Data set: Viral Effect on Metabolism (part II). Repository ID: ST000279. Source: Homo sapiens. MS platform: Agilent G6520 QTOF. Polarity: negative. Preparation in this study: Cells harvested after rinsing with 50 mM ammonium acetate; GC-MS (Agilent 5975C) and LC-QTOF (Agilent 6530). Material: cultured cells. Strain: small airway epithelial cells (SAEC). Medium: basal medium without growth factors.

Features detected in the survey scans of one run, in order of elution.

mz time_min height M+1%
250.144 3.23 3.1e3 -
667.299 3.23 2.9e3 36
645.316 3.23 1.8e3 46
153.017 3.23 1.3e3 -
183.016 3.25 1.5e3 -
242.077 3.27 1.5e3 -
180.991 3.30 4.0e3 -
233.046 3.30 3.7e3 -
413.127 3.30 3.4e3 -
337.233 3.30 2.1e3 -
251.132 3.30 1.9e3 -
244.986 3.30 1.6e3 -
400.114 3.32 3.0e3 -
653.285 3.32 1.9e3 39
243.068 3.32 1.5e3 -
307.161 3.33 2.0e3 -
212.087 3.35 2.7e3 -
476.163 3.35 1.9e3 -
617.286 3.35 1.4e3 -
415.045 3.35 1.3e3 -
355.288 3.35 1.3e3 -
248.056 3.35 1.2e3 -
398.118 3.37 3.5e3 -
237.112 3.37 2.1e3 -
363.324 3.37 1.9e3 -
222.135 3.37 1.7e3 -
170.080 3.37 1.6e3 -
531.163 3.37 1.4e3 -
836.300 3.40 1.4e3 42
510.159 3.40 1.4e3 -
132.012 3.40 1.2e3 -
528.161 3.42 3.9e3 -
130.993 3.42 3.7e3 -
283.030 3.42 3.4e3 -
499.361 3.42 2.0e3 38
370.283 3.42 1.3e3 -
516.166 3.42 1.3e3 -
132.019 3.42 1.2e3 -
356.174 3.43 3.9e3 32
355.284 3.45 3.4e3 -
132.998 3.45 1.7e3 -
415.039 3.45 1.3e3 -
639.271 3.45 1.3e3 -
324.151 3.45 1.2e3 -
333.278 3.47 2.6e3 30
916.598 3.47 2.1e3 68
335.294 3.47 2.0e3 -
313.236 3.47 1.9e3 -
474.216 3.47 1.2e3 -
912.565 3.48 1.6e3 -
384.253 3.48 1.2e3 -
329.267 3.50 2.7e3 -
183.012 3.50 1.2e3 -
915.593 3.52 3.9e3 -
551.200 3.52 3.5e3 30
214.051 3.52 1.5e3 -
709.221 3.52 1.4e3 -
325.282 3.52 1.3e3 -
907.528 3.52 1.2e3 -
211.066 3.53 3.6e3 -
911.562 3.53 2.8e3 -
909.545 3.53 2.4e3 51
899.584 3.53 1.8e3 60
429.300 3.55 2.3e3 -
365.264 3.57 1.6e3 -
482.175 3.57 1.6e3 -
869.553 3.58 1.7e3 -
95.014 3.58 1.4e3 -
307.263 3.60 4.0e3 25
131.034 3.60 3.2e3 -
881.515 3.60 1.6e3 60
171.102 3.60 1.4e3 -
876.578 3.60 1.4e3 -
354.246 3.60 1.3e3 -
892.589 3.62 1.9e3 -
350.265 3.62 1.4e3 -
903.561 3.62 1.3e3 -
877.563 3.62 1.2e3 -
849.563 3.63 4.2e3 45
305.248 3.63 3.8e3 28
321.212 3.63 3.6e3 -
195.069 3.63 3.0e3 -
843.535 3.63 1.8e3 66
330.078 3.63 1.2e3 -
495.333 3.65 4.1e3 44
477.323 3.65 3.3e3 47
625.379 3.65 2.9e3 43
195.066 3.65 2.7e3 -
107.035 3.67 2.6e3 -
115.072 3.67 1.7e3 -
273.105 3.67 1.4e3 -
496.330 3.67 1.3e3 -
547.167 3.68 1.6e3 -
386.817 3.68 1.4e3 -
1000.607 3.68 1.2e3 -
367.352 3.68 1.2e3 -
855.500 3.70 1.9e3 52
184.059 3.70 1.9e3 -
566.335 3.70 1.7e3 45
728.388 3.72 2.5e3 45
181.066 3.72 2.3e3 -
394.194 3.72 1.5e3 -
149.046 3.73 2.3e3 -
531.164 3.73 1.3e3 -
125.016 3.73 1.2e3 -
795.530 3.75 2.1e3 36
298.141 3.77 3.8e3 -
85.030 3.77 2.6e3 -
216.038 3.77 2.0e3 -
829.485 3.77 1.6e3 49
365.109 3.77 1.3e3 -
183.019 3.77 1.3e3 -
597.339 3.78 3.4e3 39
435.293 3.78 3.2e3 33
181.062 3.78 2.5e3 -
461.201 3.80 2.0e3 -
267.232 3.80 1.9e3 -
403.135 3.80 1.6e3 -
611.264 3.80 1.4e3 -
564.323 3.80 1.3e3 56
422.238 3.80 1.2e3 -
352.222 3.80 1.2e3 -
467.302 3.82 3.1e3 45
249.030 3.82 2.7e3 -
726.373 3.82 2.3e3 41
535.304 3.82 1.5e3 -
538.304 3.83 2.9e3 41
251.202 3.83 1.6e3 -
330.979 3.83 1.3e3 -
382.239 3.83 1.2e3 -
779.470 3.87 4.0e3 49
337.244 3.87 3.5e3 -
449.292 3.87 3.4e3 37
533.285 3.87 1.3e3 -
781.481 3.88 1.6e3 -
352.856 3.88 1.2e3 -
242.219 3.90 2.2e3 -
243.072 3.90 1.2e3 -
433.295 3.92 1.4e3 -
474.208 3.92 1.2e3 -
356.224 3.93 2.8e3 -
836.293 3.93 1.5e3 -
125.013 3.93 1.2e3 -
131.031 3.95 1.5e3 -
174.050 3.95 1.4e3 -
273.105 3.97 1.5e3 -
461.289 3.97 1.4e3 -
212.067 3.98 2.7e3 -
239.124 3.98 1.5e3 -
507.275 4.00 1.5e3 -
482.179 4.02 1.8e3 -
334.143 4.02 1.5e3 -
383.115 4.02 1.2e3 -
516.147 4.03 1.9e3 -
620.239 4.03 1.9e3 -
1037.073 4.03 1.5e3 -
313.233 4.03 1.4e3 -
314.104 4.07 3.8e3 -
318.116 4.07 1.6e3 -
327.157 4.07 1.3e3 -
131.034 4.07 1.2e3 -
225.186 4.08 3.0e3 -
291.102 4.08 2.0e3 -
394.191 4.08 1.6e3 -
174.047 4.08 1.5e3 -
250.019 4.08 1.4e3 -
290.037 4.10 2.0e3 -
523.059 4.10 1.3e3 -
220.065 4.12 2.8e3 -
229.144 4.12 2.3e3 -
562.170 4.12 1.3e3 -
287.097 4.12 1.3e3 -
330.078 4.12 1.2e3 -
211.065 4.13 3.8e3 -
502.151 4.13 3.7e3 -
619.230 4.15 2.5e3 -
497.147 4.15 2.0e3 -
295.130 4.15 1.8e3 -
133.002 4.15 1.3e3 -
410.187 4.15 1.3e3 -
285.262 4.15 1.3e3 -
691.211 4.17 3.1e3 -
295.127 4.17 1.7e3 -
351.097 4.17 1.5e3 -
518.132 4.18 2.3e3 -
635.203 4.18 1.5e3 -
287.103 4.18 1.5e3 -
213.186 4.20 4.2e3 -
346.130 4.20 2.6e3 -
365.104 4.20 2.2e3 -
194.056 4.20 1.9e3 -
311.216 4.20 1.3e3 -
274.057 4.20 1.3e3 -
300.261 4.20 1.2e3 -
355.154 4.22 1.6e3 -
420.136 4.22 1.4e3 -
431.312 4.22 1.2e3 -
205.054 4.23 2.6e3 -
70.067 4.23 2.1e3 -
498.146 4.23 1.2e3 -
381.083 4.25 3.0e3 -
125.012 4.25 1.3e3 -
373.174 4.27 4.2e3 -
351.092 4.27 1.6e3 -
423.106 4.27 1.6e3 -
279.193 4.27 1.3e3 -
255.377 4.28 1.2e3 -
365.266 4.28 1.2e3 -
560.169 4.28 1.2e3 -
561.165 4.32 4.1e3 39
325.184 4.32 1.7e3 -
313.237 4.32 1.4e3 -
174.052 4.32 1.4e3 -
311.151 4.33 1.8e3 -
195.049 4.33 1.3e3 -
860.242 4.35 1.9e3 35
579.210 4.35 1.3e3 -
267.160 4.37 1.7e3 -
230.991 4.37 1.5e3 -
150.042 4.38 3.9e3 20
249.032 4.38 2.5e3 -
844.268 4.40 3.2e3 -
586.253 4.40 1.5e3 -
171.007 4.40 1.3e3 -
715.290 4.40 1.3e3 -
173.958 4.40 1.2e3 -
244.138 4.42 3.0e3 -
267.156 4.42 2.1e3 -
132.998 4.42 1.5e3 -
221.025 4.42 1.3e3 -
315.253 4.43 2.6e3 -
133.001 4.43 1.5e3 -
197.154 4.43 1.4e3 -
313.232 4.45 1.4e3 -
527.139 4.45 1.2e3 -
1063.296 4.47 2.3e3 -
383.064 4.48 1.9e3 -
183.021 4.48 1.2e3 -
115.066 4.50 2.5e3 -
219.141 4.50 1.4e3 -
1150.422 4.52 1.5e3 -
499.146 4.53 2.1e3 -
742.185 4.53 1.9e3 -
230.988 4.53 1.8e3 -
387.117 4.53 1.7e3 -
285.195 4.53 1.2e3 -
757.157 4.55 1.9e3 45
1047.323 4.55 1.9e3 -
727.188 4.57 4.3e3 32
820.271 4.57 2.0e3 41
1033.327 4.57 1.4e3 -
174.057 4.57 1.4e3 -
1085.278 4.58 3.1e3 48
607.263 4.58 2.8e3 29
337.234 4.58 2.2e3 -
1064.302 4.58 1.4e3 45
1070.308 4.60 2.3e3 37
403.135 4.63 3.8e3 -
249.030 4.63 3.1e3 -
439.083 4.63 1.8e3 -
453.091 4.63 1.7e3 -
461.042 4.63 1.6e3 -
528.166 4.65 2.2e3 -
483.132 4.65 2.2e3 -
415.040 4.65 1.5e3 -
239.078 4.67 4.0e3 -
478.153 4.67 2.4e3 -
870.285 4.67 1.4e3 -
598.213 4.68 1.6e3 -
365.103 4.70 2.3e3 -
376.141 4.70 2.2e3 -
340.142 4.70 1.6e3 -
326.127 4.70 1.4e3 -
254.129 4.72 1.8e3 -
909.297 4.73 2.9e3 45
130.085 4.73 2.8e3 -
539.140 4.75 2.6e3 -
512.143 4.75 1.9e3 -
424.113 4.75 1.6e3 -
173.118 4.75 1.3e3 -
201.037 4.75 1.2e3 -
171.008 4.77 2.9e3 -
471.171 4.77 2.7e3 -
430.159 4.78 2.8e3 39
344.982 4.78 1.3e3 -
316.116 4.80 3.6e3 -
115.064 4.80 3.0e3 -
147.045 4.80 2.9e3 -
583.153 4.80 1.9e3 29
318.142 4.80 1.3e3 -
165.022 4.80 1.3e3 -
287.100 4.82 1.8e3 -
242.079 4.83 2.5e3 -
1154.723 4.83 2.1e3 -
374.128 4.83 1.7e3 -
269.247 4.83 1.7e3 -
383.130 4.83 1.3e3 -
318.097 4.85 2.0e3 -
365.262 4.85 1.5e3 -
589.163 4.85 1.3e3 -
61.989 4.88 3.6e3 -
429.165 4.90 4.2e3 -
314.117 4.90 1.2e3 -
234.046 4.92 1.7e3 -
226.071 4.92 1.6e3 -
130.060 4.93 3.5e3 -
390.150 4.93 1.4e3 -
397.138 4.95 1.4e3 -
241.039 4.97 4.0e3 -
318.092 4.97 1.7e3 -
271.030 4.97 1.4e3 -
423.098 4.98 1.7e3 -
194.986 4.98 1.2e3 -
433.143 4.98 1.2e3 -
282.083 5.00 2.1e3 -
330.986 5.00 2.1e3 -
844.946 5.00 1.9e3 -
388.131 5.00 1.5e3 -
347.010 5.00 1.2e3 -
280.984 5.02 2.6e3 -
262.074 5.02 2.0e3 -
1167.700 5.02 1.9e3 -
142.066 5.02 1.9e3 -
205.085 5.02 1.8e3 -
621.308 5.03 1.8e3 -
271.027 5.03 1.7e3 -
416.266 5.03 1.4e3 -
230.988 5.05 3.7e3 -
261.052 5.05 3.2e3 -
291.101 5.05 1.6e3 -
301.070 5.05 1.5e3 -
402.126 5.05 1.3e3 -
341.028 5.05 1.3e3 -
360.115 5.07 3.1e3 -
263.044 5.07 2.5e3 -
130.085 5.07 2.2e3 -
597.304 5.08 2.9e3 -
159.098 5.08 1.4e3 -
1168.703 5.08 1.3e3 -
157.082 5.08 1.2e3 -
205.054 5.10 2.4e3 -
226.069 5.10 1.7e3 -
132.997 5.10 1.6e3 -
372.111 5.10 1.4e3 -
344.985 5.10 1.3e3 -
188.037 5.12 1.3e3 -
119.136 5.12 1.2e3 -
530.965 5.13 1.5e3 -
265.045 5.13 1.4e3 -
116.999 5.13 1.3e3 -
571.289 5.15 1.3e3 -
275.105 5.17 2.3e3 -
380.976 5.17 2.0e3 -
374.128 5.17 1.6e3 -
598.305 5.17 1.2e3 -
187.133 5.18 2.9e3 -
433.292 5.18 1.8e3 -
868.604 5.18 1.6e3 -
388.134 5.18 1.4e3 -
870.620 5.20 2.1e3 67
365.261 5.20 1.3e3 -
171.102 5.22 2.8e3 -
291.101 5.22 1.9e3 -
122.968 5.22 1.8e3 -
866.587 5.22 1.4e3 57
150.041 5.22 1.3e3 -
844.603 5.23 2.8e3 44
135.971 5.23 1.4e3 -
607.381 5.25 1.6e3 -
347.011 5.25 1.2e3 -
864.572 5.25 1.2e3 56
318.148 5.25 1.2e3 -
345.089 5.27 2.7e3 -
205.057 5.27 2.1e3 -
289.073 5.27 1.5e3 -
280.985 5.28 3.3e3 -
351.094 5.28 2.1e3 -
347.087 5.28 1.3e3 -
836.541 5.30 3.6e3 58
233.002 5.30 2.3e3 -
253.020 5.33 3.9e3 -
644.959 5.33 1.9e3 -
544.965 5.33 1.7e3 -
265.032 5.33 1.4e3 -
174.059 5.35 2.1e3 -
344.984 5.35 1.3e3 -
834.525 5.37 2.7e3 56
817.576 5.37 2.4e3 32
594.962 5.37 1.7e3 -
271.025 5.37 1.6e3 -
262.075 5.37 1.6e3 -
327.013 5.37 1.3e3 -
261.057 5.38 2.9e3 -
480.970 5.38 1.6e3 -
234.999 5.38 1.3e3 -
311.167 5.40 1.4e3 -
194.985 5.40 1.3e3 -
230.989 5.42 3.8e3 -
444.972 5.42 1.8e3 -
266.149 5.42 1.6e3 -
